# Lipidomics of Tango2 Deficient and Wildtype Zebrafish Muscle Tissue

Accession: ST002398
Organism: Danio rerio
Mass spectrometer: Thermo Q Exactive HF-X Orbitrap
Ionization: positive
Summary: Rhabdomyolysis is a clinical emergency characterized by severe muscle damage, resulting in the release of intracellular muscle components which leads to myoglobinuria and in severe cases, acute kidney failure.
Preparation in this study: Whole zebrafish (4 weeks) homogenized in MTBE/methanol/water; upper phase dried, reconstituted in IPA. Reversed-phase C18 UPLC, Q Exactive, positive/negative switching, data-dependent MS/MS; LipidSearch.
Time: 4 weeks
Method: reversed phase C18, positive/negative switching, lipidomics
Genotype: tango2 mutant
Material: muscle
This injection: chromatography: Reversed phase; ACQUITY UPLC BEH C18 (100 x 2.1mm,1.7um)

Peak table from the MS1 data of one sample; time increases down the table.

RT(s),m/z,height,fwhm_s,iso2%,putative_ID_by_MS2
376,722.348,4.7e7,16,13,
393,565.404,2.5e8,13,10,Canthaxanthin (Euglenanone); C40H52O2 [M+H]+
396,1034.412,8.4e7,16,28,
399,540.426,1.7e8,11,7,C31H58NO6+
403,368.425,1.3e8,13,4,
439,823.605,3.8e7,11,15,
444,338.342,8.3e8,11,3,FA 22:1 amide; C22H43NO [M+H]+
444,344.350,3.7e8,11,3,
444,675.677,2.1e8,10,12,
444,776.523,1.5e8,11,13,PC 36:7; C44H74NO8P [M+H]+
444,681.684,4.5e7,8,12,
444,343.349,2.9e7,11,-,
446,321.315,6.2e7,11,3,C22H41O+
447,976.443,7.6e7,14,26,
450,1288.507,6.2e7,17,41,
457,826.539,6.1e7,13,15,PC 40:10; C48H76NO8P [M+H]+
468,802.539,1.9e8,11,14,PC 38:8; C46H76NO8P [M+H]+
478,752.523,5.0e7,12,13,C42H75NO8P+
479,778.539,6.0e8,11,14,PC 36:6; C44H76NO8P [M+H]+
479,852.555,4.1e8,10,17,PC 42:11; C50H78NO8P [M+H]+
481,665.433,2.7e7,10,10,
483,681.428,7.1e7,10,11,
487,568.458,1.5e8,8,8,C33H62NO6+
492,649.402,3.0e7,17,9,
492,1542.602,2.9e7,17,59,
493,828.555,7.8e8,9,16,PC 40:9; C48H78NO8P [M+H]+
493,850.536,2.5e7,9,-,C48H78NO8P [M+Na]+
494,810.508,3.9e7,9,17,C47H73NO8P+
496,695.444,7.5e7,12,11,
497,752.523,6.7e7,12,-,PC 34:5; C42H74NO8P [M+H]+
497,1230.538,4.0e7,16,36,
502,679.449,9.6e7,9,10,
502,894.601,2.8e7,9,16,
504,878.570,1.8e9,9,18,
504,900.552,6.8e7,9,17,
504,661.438,2.5e7,9,12,
505,728.523,7.6e7,9,11,PC 32:3; C40H74NO8P [M+H]+
508,854.570,2.5e8,9,-,C50H81NO8P+
508,856.576,4.2e7,9,-,
508,786.507,3.1e7,9,18,C45H73NO8P+
509,858.565,5.3e7,9,21,
512,804.554,1.0e9,9,15,PC 38:7; C46H78NO8P [M+H]+
512,754.538,3.0e8,15,13,
512,826.536,4.0e7,9,-,
513,647.423,1.9e8,8,10,
516,790.538,2.9e7,9,-,C45H77NO8P+
517,836.523,7.2e8,8,16,C49H75NO8P+
517,695.503,3.1e8,8,14,
517,1672.039,5.7e7,5,64,
517,858.505,4.7e7,9,15,C49H74NNaO8P+
518,778.539,2.7e8,9,-,PC 36:6; C44H76NO8P [M+H]+
518,762.543,4.0e7,8,12,PC O-36:7; C44H76NO7P [M+H]+
518,794.570,3.1e7,8,15,
518,340.357,2.9e7,8,-,
518,851.636,2.8e7,9,18,
520,854.570,5.2e8,8,18,PC 42:10; C50H80NO8P [M+H]+
521,780.554,1.6e9,9,13,C44H78NO8P [M+H]+
521,802.536,6.5e7,9,-,
522,880.585,2.0e8,9,18,PC 44:11; C52H82NO8P [M+H]+
525,872.581,7.4e7,9,18,
527,766.539,9.2e7,9,-,
527,816.554,3.5e7,15,-,C47H79NO8P+
527,762.508,2.6e7,9,-,C43H73NO8P+
531,678.507,4.5e7,8,10,PC 28:0; C36H72NO8P [M+H]+
532,738.543,3.0e7,11,12,PC O-34:5; C42H76NO7P [M+H]+
533,830.570,2.7e9,9,16,
533,852.552,9.7e7,9,-,
533,812.523,5.0e7,9,-,
533,1660.133,3.6e7,8,62,
533,836.578,3.1e7,11,-,
533,868.526,2.5e7,8,19,
535,806.569,2.9e8,11,-,PC 38:6; C46H80NO8P [M+H]+
535,675.544,1.4e8,9,9,SM 32:1;O2; C37H75N2O6P [M+H]+
535,1610.118,2.8e7,7,52,
535,1584.102,2.6e7,7,67,
535,848.580,2.5e7,15,21,C48H82NO9P [M+H]+
536,754.538,7.1e8,9,12,
536,742.539,1.0e8,24,13,C41H76NO8P [M+H]+
536,704.523,5.2e7,13,10,PC 30:1; C38H74NO8P [M+H]+
536,697.520,3.2e7,9,14,
536,776.520,2.4e7,9,-,
537,780.554,1.1e9,11,13,PC 36:5; C44H78NO8P [M+H]+
537,838.538,6.1e7,9,18,
537,860.580,4.5e7,8,-,
537,810.564,4.0e7,9,22,
537,802.536,3.9e7,12,-,C44H78NO8P [M+Na]+
539,768.554,1.9e8,22,12,
539,776.559,4.5e7,9,9,
540,906.601,1.5e8,7,22,
541,820.585,1.7e8,8,15,
543,880.586,7.6e8,8,19,
543,902.568,3.0e7,7,17,
545,667.614,4.3e7,13,14,
547,730.539,3.3e8,9,11,PC 32:2; C40H76NO8P [M+H]+
547,856.586,3.2e8,9,17,C50H83NO8P+
547,836.580,3.0e7,8,-,
547,685.625,2.7e7,13,19,
548,792.554,5.5e8,8,16,C45H79NO8P+
548,788.523,1.8e8,8,14,C45H75NO8P+
548,647.504,9.1e7,8,-,
551,832.585,2.3e8,8,16,
551,818.570,2.0e8,15,-,C45H82NNaO8P+
551,824.580,6.1e7,8,18,C46H83NO9P+
551,738.507,5.5e7,9,13,
552,796.585,6.3e7,9,12,C45H83NO8P+
552,597.488,4.2e7,9,-,
552,864.553,2.7e7,7,16,
553,874.596,3.5e8,8,16,
553,764.559,1.4e8,9,14,PC O-36:6; C44H78NO7P [M+H]+
555,780.554,3.6e9,8,-,PC 36:5; C44H78NO8P [M+H]+
555,1560.102,1.3e8,7,67,
555,802.536,1.1e8,8,-,C44H78NO8P [M+Na]+
555,790.575,4.0e7,9,-,C46H81NO7P+
555,625.519,3.3e7,9,12,C41H70O5 [M+H-H2O]+
555,818.511,2.8e7,8,-,C44H78KNO8P+
555,1536.101,2.6e7,15,-,
555,786.563,2.5e7,8,-,
556,806.570,1.8e9,11,15,C46H81NO8P+
556,838.538,1.3e8,8,19,C49H77NO8P+
556,1586.118,9.6e7,7,-,
556,697.519,5.2e7,8,13,
556,1612.132,2.6e7,9,-,
557,886.596,1.2e8,7,19,
557,828.552,5.7e7,12,-,
560,882.601,1.0e8,9,16,
560,692.522,6.5e7,8,11,C37H75NO8P+
560,814.539,3.7e7,9,-,C45H78NNaO8P+
562,850.596,1.1e8,8,17,
564,782.570,3.9e9,12,13,
564,756.554,3.3e9,8,12,
564,1538.118,2.5e8,8,44,
564,1564.132,1.3e8,11,48,
564,1512.102,1.1e8,7,45,
564,778.537,7.9e7,9,-,C42H78NO8P [M+Na]+
564,721.586,7.2e7,8,10,
564,816.591,3.1e7,8,-,PC O-40:8; C48H82NO7P [M+H]+
564,820.526,2.9e7,13,-,
566,689.559,2.9e7,9,12,
567,804.552,1.1e8,13,-,
567,718.538,6.9e7,12,12,
567,858.601,5.1e7,11,19,PC 42:8; C50H84NO8P [M+H]+
568,908.617,7.1e7,7,16,
570,764.523,8.6e7,11,16,C43H75NO8P+
570,738.508,6.4e7,8,-,
570,625.519,5.0e7,8,-,
570,597.488,4.0e7,8,-,C39H65O4+
571,623.504,5.8e7,9,-,C41H67O4+
571,613.483,2.7e7,8,-,C39H64O5 [M+H]+
572,900.612,7.6e8,7,18,
572,822.601,2.6e8,8,15,C47H85NO8P+
574,744.554,1.8e8,24,12,C41H78NO8P [M+H]+
574,1563.122,6.4e7,8,-,
574,1706.177,5.4e7,7,64,
574,1600.136,4.0e7,8,-,
575,1550.119,4.3e7,9,59,
576,806.570,8.3e9,11,16,C46H81NO8P+
576,1612.134,7.5e8,8,60,
576,1638.150,4.0e8,8,62,
576,1588.134,8.5e7,13,57,
577,1546.087,2.5e7,8,69,
579,832.586,3.4e9,12,16,PC 40:7; C48H82NO8P [M+H]+
579,828.552,1.3e8,13,-,
579,790.575,8.6e7,11,-,
579,1664.166,7.4e7,8,58,
579,1576.135,5.3e7,9,54,
579,844.526,4.0e7,12,-,
580,882.601,1.0e8,8,28,C52H84NO8P [M+H]+
580,812.579,7.8e7,8,16,C45H83NO9P+
580,854.567,6.1e7,6,-,C48H82NO8P [M+Na]+
580,764.559,5.7e7,6,-,PC O-36:6; C44H78NO7P [M+H]+
580,714.508,3.5e7,8,11,C39H73NO8P+
580,786.565,3.0e7,8,-,
580,573.488,3.0e7,9,8,
580,1602.146,2.9e7,12,51,
581,740.523,1.8e8,7,12,
581,599.504,1.3e8,7,13,
581,778.575,1.1e8,8,-,
581,866.570,2.8e7,7,20,
583,770.570,6.6e8,8,12,C43H81NO8P+
583,794.570,4.6e8,8,-,C45H80NO8P [M+H]+
583,858.602,3.4e8,7,16,C50H84NO8P [M+H]+
583,735.602,5.0e7,7,10,
584,570.548,4.9e8,5,8,
584,838.596,1.4e8,7,16,
584,569.542,2.9e7,7,-,
587,718.539,2.0e8,9,10,
588,706.539,1.5e9,7,11,
588,766.575,4.6e8,7,13,PC O-36:5; C44H80NO7P [M+H]+
588,876.612,2.2e8,8,15,
588,798.601,5.8e7,8,-,C45H85NO8P+
588,902.627,5.5e7,7,15,
588,786.505,3.1e7,7,10,
588,728.522,2.5e7,8,-,
589,764.523,7.6e8,8,13,
589,623.504,3.9e8,8,11,
589,790.539,3.5e8,9,15,C45H77NO8P+
589,649.520,1.6e8,10,-,
589,1528.037,6.4e7,7,48,
589,651.534,6.2e7,9,12,
589,1554.053,4.8e7,7,56,
589,800.579,4.6e7,12,17,
589,1488.102,3.8e7,6,-,
589,1438.085,3.4e7,6,41,
589,827.599,3.3e7,12,-,
589,824.618,2.6e7,8,-,
592,782.570,1.9e9,9,-,
592,1514.118,8.1e7,8,-,
592,1564.133,4.7e7,8,-,
593,732.554,1.5e9,12,12,
593,808.585,1.3e9,9,14,
593,820.586,1.3e9,9,16,C47H83NO8P+
593,835.604,1.3e8,12,-,
593,1540.134,8.2e7,8,-,
593,826.595,6.1e7,13,-,
593,1590.150,5.8e7,6,-,
593,1552.134,4.9e7,8,-,
593,1485.139,4.6e7,5,38,
593,1602.150,4.2e7,6,-,
593,1435.123,4.1e7,7,40,
593,888.612,4.0e7,7,16,
593,1464.101,3.8e7,9,47,
593,1616.165,2.9e7,6,50,
593,1511.157,2.9e7,7,-,
593,1628.164,2.8e7,5,67,
593,804.552,2.4e7,12,-,
594,703.575,1.0e9,8,11,
594,722.512,3.6e7,7,12,C41H73NO7P+
594,725.558,3.1e7,7,-,
594,848.615,2.8e7,10,14,
594,842.568,2.5e7,9,-,
594,1441.217,2.4e7,7,39,
596,738.647,9.9e8,7,11,
596,737.641,4.5e7,7,-,
596,816.554,2.6e7,8,-,
596,1461.140,2.4e7,8,48,
596,1470.197,2.4e7,7,43,
596,754.536,2.4e7,13,-,
597,852.612,5.1e8,7,15,
597,790.575,1.3e8,7,-,PC O-38:7; C46H80NO7P [M+H]+
597,983.876,8.5e7,14,23,
597,742.575,3.0e7,9,-,PC O-34:3; C42H80NO7P [M+H]+
598,1490.117,6.9e7,9,49,
598,1496.212,4.9e7,7,43,
600,780.552,1.1e8,11,-,C42H80NNaO8P+
600,846.601,7.4e7,8,-,
600,1610.176,3.7e7,7,53,
600,796.526,2.6e7,9,23,
601,758.570,7.0e9,9,13,PC 34:2; C42H80NO8P [M+H]+
601,1516.134,6.2e8,6,48,
601,1578.152,8.2e7,8,54,
602,1542.149,4.9e8,8,48,
602,1604.167,3.7e7,8,57,
604,784.586,3.5e9,9,13,
604,627.535,1.3e8,8,11,
604,1568.164,1.3e8,8,45,
605,599.504,5.4e7,8,-,
605,1550.157,5.0e7,8,54,
605,1576.172,4.7e7,7,-,
606,766.539,8.8e7,8,-,
606,740.523,8.4e7,8,-,C41H75NO8P+
606,625.520,5.4e7,8,-,C41H70O5 [M+H-H2O]+
606,1566.148,5.1e7,23,-,
606,780.592,3.0e7,18,-,
608,792.591,1.6e9,7,14,PC O-38:6; C46H82NO7P [M+H]+
608,902.628,3.2e8,5,16,
608,796.586,1.8e8,8,-,
608,818.606,1.5e8,7,-,PC O-40:7; C48H84NO7P [M+H]+
608,1593.169,6.6e7,12,-,
608,1600.171,5.3e7,7,64,
608,749.588,3.2e7,7,-,
609,824.616,7.7e7,7,-,C47H87NO8P+
609,577.520,4.6e7,7,11,C37H69O4+
609,682.563,3.9e7,7,10,
609,878.627,3.7e7,8,18,
610,808.586,3.9e9,8,20,
610,1616.165,1.1e8,8,81,
610,830.568,7.8e7,8,-,
611,834.601,1.1e9,8,16,PC 40:6; C48H84NO8P [M+H]+
611,1592.165,6.8e7,13,-,
611,717.591,6.6e7,8,10,SM 35:1;O2; C40H81N2O6P [M+H]+
611,1642.181,5.5e7,6,69,
611,1594.174,3.8e7,13,19,
613,748.528,2.1e8,6,-,
613,741.591,1.8e8,8,12,
613,1561.195,4.4e7,6,54,
613,1528.135,3.3e7,8,-,
613,1554.152,2.9e7,10,-,
614,705.591,1.4e8,8,13,C39H82N2O6P+
614,774.544,8.0e7,8,-,C45H77NO7P+
614,766.575,3.6e7,8,-,
615,753.614,1.9e9,8,11,
615,720.554,8.8e8,8,11,PC 31:0; C39H78NO8P [M+H]+
615,778.539,1.2e8,9,-,C44H77NO8P+
615,637.520,7.0e7,9,11,
615,1537.194,6.0e7,6,48,
615,716.524,5.6e7,8,-,C39H75NO8P+
615,575.504,4.7e7,8,-,
615,1473.162,4.2e7,5,43,
615,1504.135,4.0e7,8,35,
615,1506.225,3.7e7,5,43,
616,513.538,5.0e8,8,7,
616,271.313,2.6e8,8,2,
616,752.608,1.2e8,6,-,
616,742.539,1.1e8,8,-,C39H78NNaO8P+
616,601.520,7.6e7,8,-,
616,495.527,5.7e7,8,8,
616,531.548,4.7e7,8,7,
616,1530.148,4.2e7,9,50,
616,1499.179,3.8e7,6,45,
616,1556.163,2.9e7,10,35,
616,289.323,2.6e7,8,-,
618,746.570,1.3e9,9,12,
618,553.530,1.0e8,7,6,
618,1084.072,4.8e7,7,23,
618,537.556,4.7e7,5,-,
618,1068.098,4.4e7,7,25,
618,512.531,3.3e7,9,-,
619,772.586,1.0e9,14,12,C43H82NO8P [M+H]+
620,814.596,1.0e8,7,15,
620,692.559,7.9e7,7,9,C38H79NO7P+
620,717.591,7.4e7,7,-,SM 35:1;O2; C40H81N2O6P [M+H]+
620,962.664,2.7e7,7,19,
622,766.539,3.1e8,8,21,C43H77NO8P+
622,768.591,3.0e8,7,14,
622,625.520,1.9e8,8,12,
622,794.606,1.4e8,7,12,C46H84NO7P [M+H]+
622,806.607,1.3e8,7,-,C47H84NO7P [M+H]+
622,840.612,1.0e8,8,14,
622,750.544,4.9e7,7,8,
622,904.643,2.9e7,7,-,
623,860.617,4.5e8,8,-,
623,718.573,5.1e7,13,-,
624,792.554,1.1e8,9,-,
624,1580.168,3.0e7,8,61,
624,1694.212,2.4e7,6,60,
626,834.602,6.1e9,8,17,C48H85NO8P+
626,1668.197,2.6e8,5,67,
626,856.584,1.1e8,9,20,
626,1606.183,7.8e7,6,55,
627,818.607,7.2e7,8,-,PC O-40:7; C48H84NO7P [M+H]+
627,872.558,3.5e7,9,20,C48H84KNO8P+
627,1644.196,3.2e7,6,57,
627,1545.164,3.1e7,6,49,
628,822.602,3.1e8,14,16,C47H85NO8P+
628,570.548,2.5e8,6,8,
628,711.567,2.3e8,6,11,
628,811.605,2.0e8,8,7,
628,798.601,1.2e8,17,-,
628,1422.127,2.6e7,5,-,
630,862.630,1.5e8,12,17,
630,742.539,7.8e7,8,-,C41H77NO8P+
630,601.520,6.0e7,8,-,C39H69O4+
630,724.529,4.8e7,5,10,C41H75NO7P+
630,762.546,4.7e7,8,-,PC O-36:7; C44H76NO7P [M+H]+
630,754.539,2.6e7,7,-,
632,744.591,1.9e8,8,-,
632,764.575,9.2e7,5,19,
632,792.591,8.8e7,7,-,PC O-38:6; C46H82NO7P [M+H]+
632,770.606,4.0e7,7,-,
632,848.617,3.9e7,9,-,
632,736.508,3.5e7,5,24,
632,751.561,3.1e7,5,-,
632,836.546,2.4e7,9,-,
634,663.454,3.8e9,7,11,C42H64O4P+
634,607.392,9.5e8,7,9,
634,551.329,4.3e8,7,7,
634,828.612,4.0e8,7,15,
634,1342.929,3.8e8,5,49,
634,495.266,3.4e8,7,6,
634,1325.902,1.3e8,5,48,
634,439.204,1.3e8,7,5,C26H32O4P+
634,721.508,9.8e7,7,38,
634,327.078,7.2e7,7,-,
634,680.480,6.4e7,7,-,
634,685.436,6.1e7,7,-,
634,383.140,5.2e7,5,-,
634,701.410,3.8e7,7,-,
634,722.526,3.1e7,7,-,
634,1347.883,2.6e7,5,-,
635,854.628,5.1e8,7,16,
635,750.601,7.9e7,5,15,C41H85NO8P+
636,776.617,5.0e7,7,-,PC 35:0; C43H86NO8P [M+H]+
636,818.570,3.7e7,7,-,
636,756.553,3.1e7,12,-,
636,814.536,3.0e7,8,19,
636,1588.201,2.8e7,5,-,
637,792.554,1.2e9,7,15,
637,651.535,6.2e8,8,12,
637,1584.102,1.4e8,7,55,
637,1526.115,6.7e7,7,55,
639,734.570,3.7e9,8,11,
639,1468.134,2.1e8,5,39,
639,1552.133,1.5e8,8,47,
640,1494.149,8.2e8,7,44,
640,810.601,4.8e8,9,-,PC 38:4; C46H84NO8P [M+H]+
640,794.606,1.4e8,10,16,PC O-38:5; C46H84NO7P [M+H]+
640,1570.181,1.0e8,7,-,
640,1544.165,4.2e7,8,-,
640,1596.198,3.4e7,8,-,
641,760.586,1.0e10,9,13,C42H82NO8P [M+H]+
